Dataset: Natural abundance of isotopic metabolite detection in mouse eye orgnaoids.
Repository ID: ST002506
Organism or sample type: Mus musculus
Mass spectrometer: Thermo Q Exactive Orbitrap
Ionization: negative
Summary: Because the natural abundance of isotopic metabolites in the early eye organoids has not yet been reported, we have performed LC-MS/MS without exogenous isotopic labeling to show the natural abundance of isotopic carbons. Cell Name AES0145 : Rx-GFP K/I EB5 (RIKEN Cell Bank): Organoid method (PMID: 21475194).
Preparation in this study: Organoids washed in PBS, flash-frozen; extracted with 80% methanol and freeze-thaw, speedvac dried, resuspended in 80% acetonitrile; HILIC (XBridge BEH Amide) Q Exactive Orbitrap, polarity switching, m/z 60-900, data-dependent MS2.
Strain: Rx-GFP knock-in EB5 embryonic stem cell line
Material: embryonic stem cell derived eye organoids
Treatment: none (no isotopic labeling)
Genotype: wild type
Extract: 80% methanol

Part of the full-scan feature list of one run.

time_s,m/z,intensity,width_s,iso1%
425,489.4908,1.5e5,20,-
425,490.4892,1.4e5,20,-
425,383.4845,1.4e5,27,-
425,199.9701,1.4e5,43,-
425,408.9872,1.3e5,30,40
425,697.3339,1.3e5,22,-
425,384.4831,1.2e5,18,-
425,353.9875,1.2e5,27,-
425,551.3270,1.2e5,17,-
425,437.4862,1.2e5,28,-
425,491.4875,1.1e5,18,47
425,127.9434,1.1e5,43,-
425,445.3210,1.1e5,27,-
425,435.4889,1.1e5,23,-
425,381.4879,1.0e5,18,-
425,698.0005,9.9e4,13,-
425,352.9888,8.8e4,17,-
425,445.9866,8.6e4,12,-
425,542.4921,8.4e4,7,-
425,428.9852,7.8e4,18,-
425,802.0091,7.4e4,28,-
425,677.6702,7.4e4,27,-
425,675.6730,6.9e4,15,-
425,481.3221,6.8e4,25,-
425,550.6614,6.3e4,27,-
425,784.3416,6.3e4,15,-
425,675.0072,6.3e4,30,-
425,730.6717,6.2e4,25,-
425,178.9496,6.2e4,28,-
425,801.3444,5.9e4,12,-
425,553.9916,5.8e4,27,-
425,570.9935,5.8e4,18,-
425,410.6519,5.7e4,33,-
425,514.9935,5.7e4,8,-
425,380.4892,5.6e4,30,-
425,443.9902,5.6e4,18,-
425,406.9912,5.0e4,18,-
427,94.9257,1.0e6,22,-
427,139.9845,5.4e5,8,-
427,108.9196,2.6e5,33,-
427,436.4882,1.6e5,8,-
427,358.9802,1.5e5,25,-
427,693.3401,1.4e5,27,-
427,836.6828,1.3e5,30,-
427,479.9916,1.1e5,11,-
427,438.4849,1.1e5,8,-
427,517.3235,9.7e4,28,-
427,89.0366,9.2e4,23,-
427,660.6647,8.9e4,16,-
427,518.6553,8.1e4,8,65
427,658.0034,7.8e4,26,-
427,464.3202,7.4e4,7,-
427,730.0053,7.0e4,28,-
427,676.3376,6.0e4,13,-
427,519.9858,5.7e4,27,-
427,534.3239,5.3e4,20,-
427,569.9948,5.0e4,23,-
428,89.0029,6.8e5,11,-
428,134.8836,1.6e5,16,-
430,262.0598,2.6e5,11,-
430,297.0054,1.5e5,32,-
430,164.0602,9.7e4,21,-
430,642.9957,7.1e4,12,-
432,147.0662,5.8e5,15,-
432,299.0025,1.1e5,27,-
432,94.9815,1.1e5,15,-
432,181.0506,7.5e4,16,-
432,264.0568,6.9e4,13,-
432,190.0545,6.0e4,16,-
432,108.0457,6.0e4,19,-
432,92.1278,5.7e4,11,-
433,89.0478,6.2e5,15,5
433,130.0509,3.6e5,20,-
435,89.0154,3.1e5,21,-
435,151.0260,1.1e5,24,-
435,268.0766,1.1e5,19,-
435,176.0388,9.2e4,15,-
435,164.1274,8.8e4,19,-
435,258.9959,7.0e4,34,-
435,188.0158,6.8e4,19,-
435,260.0961,6.3e4,20,-
435,72.0091,5.7e4,26,-
435,188.0353,5.4e4,23,-
436,150.0421,9.2e5,23,6
436,202.0453,8.6e5,26,14
436,164.0637,2.1e5,6,-
436,304.0631,2.0e5,21,-
436,74.0248,1.2e5,28,-
436,261.0412,8.5e4,16,-
436,261.0880,8.1e4,19,-
436,164.0156,8.1e4,19,-
436,146.0280,7.7e4,18,-
436,317.0368,6.3e4,8,-
436,277.0149,5.5e4,21,-
438,147.0451,7.1e5,23,11
438,303.0501,4.5e5,18,11
438,208.9344,2.2e5,24,-
438,186.0187,1.4e5,26,-
438,92.0379,1.4e5,39,-
438,164.2930,9.8e4,19,-
438,116.0505,8.8e4,19,-
438,129.0191,6.0e4,13,-
438,220.9710,5.7e4,24,-
440,267.0732,8.1e5,21,-
440,266.0891,3.1e5,19,11
440,164.0775,1.6e5,23,-
440,120.0124,1.3e5,26,-
440,165.0690,9.1e4,23,-
440,130.0814,8.5e4,8,-
440,222.0660,6.6e4,26,-
440,140.9839,5.9e4,15,-
441,190.0370,8.1e5,34,11
441,302.0661,5.1e5,21,14
441,201.0516,2.5e5,28,-
441,164.0646,2.4e5,21,-
441,223.0499,2.4e5,23,-
441,247.0724,9.4e4,18,-
441,219.1249,5.4e4,11,-
443,178.0399,4.0e5,8,-
443,166.0755,1.1e5,11,-
443,342.1593,1.0e5,10,-
443,162.8425,7.3e4,19,-
444,190.0507,2.1e5,16,-
444,329.0926,1.7e5,34,-
444,130.0923,1.2e5,21,-
444,208.0614,9.3e4,11,-
444,164.1294,9.0e4,18,-
444,100.0413,6.2e4,18,-
444,130.1280,5.8e4,10,-
444,166.0508,5.8e4,24,-
446,130.0509,5.4e5,13,-
446,207.0774,2.5e5,27,-
446,130.0913,8.9e4,13,-
446,357.0618,8.4e4,13,-
446,88.9795,6.0e4,23,-
446,202.1084,5.9e4,18,-
448,261.9886,1.1e5,36,-
448,88.8489,7.8e4,34,-
448,144.0454,7.3e4,47,-
448,220.0494,6.8e4,37,-
448,236.0758,5.2e4,10,-
449,260.0150,7.2e4,15,-
451,130.9572,1.0e5,32,-
453,257.9943,5.1e5,34,-
453,259.9913,3.9e5,34,-
453,128.0281,2.3e5,26,-
453,838.6786,5.8e4,15,-
453,168.9139,5.4e4,16,-
453,88.8211,5.2e4,34,-
453,152.8835,5.1e4,28,-
454,696.6690,9.3e4,13,-
454,128.0182,8.3e4,26,-
454,163.0399,6.0e4,7,-
456,89.0008,2.3e5,8,-
456,407.9889,6.0e4,19,-
457,224.0512,5.3e4,15,-
459,89.0480,9.4e5,13,-
459,279.0582,8.9e4,28,-
461,128.0747,5.2e5,6,-
461,96.9229,2.7e5,58,-
461,695.3381,1.7e5,6,-
461,173.0818,7.8e4,31,-
462,128.0300,8.5e5,23,-
462,89.0343,4.0e5,23,-
462,280.0518,2.5e5,29,-
462,162.0591,1.2e5,31,-
462,128.0514,1.1e5,15,-
462,226.0305,9.8e4,21,-
464,88.9358,8.7e5,10,-
464,278.0547,7.6e5,31,-
464,112.9855,5.6e5,40,-
464,228.0042,2.4e5,26,-
464,202.0400,1.0e5,21,-
464,678.3357,9.5e4,13,-
464,139.0433,7.2e4,28,-
464,132.0745,6.4e4,31,-
464,488.4924,6.0e4,19,-
466,128.0114,9.0e5,37,-
466,168.0610,6.8e5,37,-
466,118.0419,3.7e5,29,-
466,223.0497,2.5e5,31,-
466,123.9492,2.4e5,18,-
466,92.0375,1.9e5,15,-
466,187.0377,8.8e4,20,-
466,498.9897,8.0e4,10,-
466,173.0931,7.4e4,28,-
466,383.4839,7.4e4,21,-
466,500.3220,7.4e4,11,-
466,234.0616,6.2e4,26,-
466,203.0936,5.8e4,13,-
466,321.1254,5.1e4,10,-
467,144.0300,2.9e5,23,-
467,145.0506,2.3e5,42,-
467,696.0020,1.8e5,10,-
467,159.0299,1.5e5,49,-
467,185.0760,1.4e5,21,-
467,188.0564,9.0e4,16,-
467,119.0258,6.8e4,20,-
467,204.0374,6.1e4,8,-
469,226.0070,9.0e5,24,12
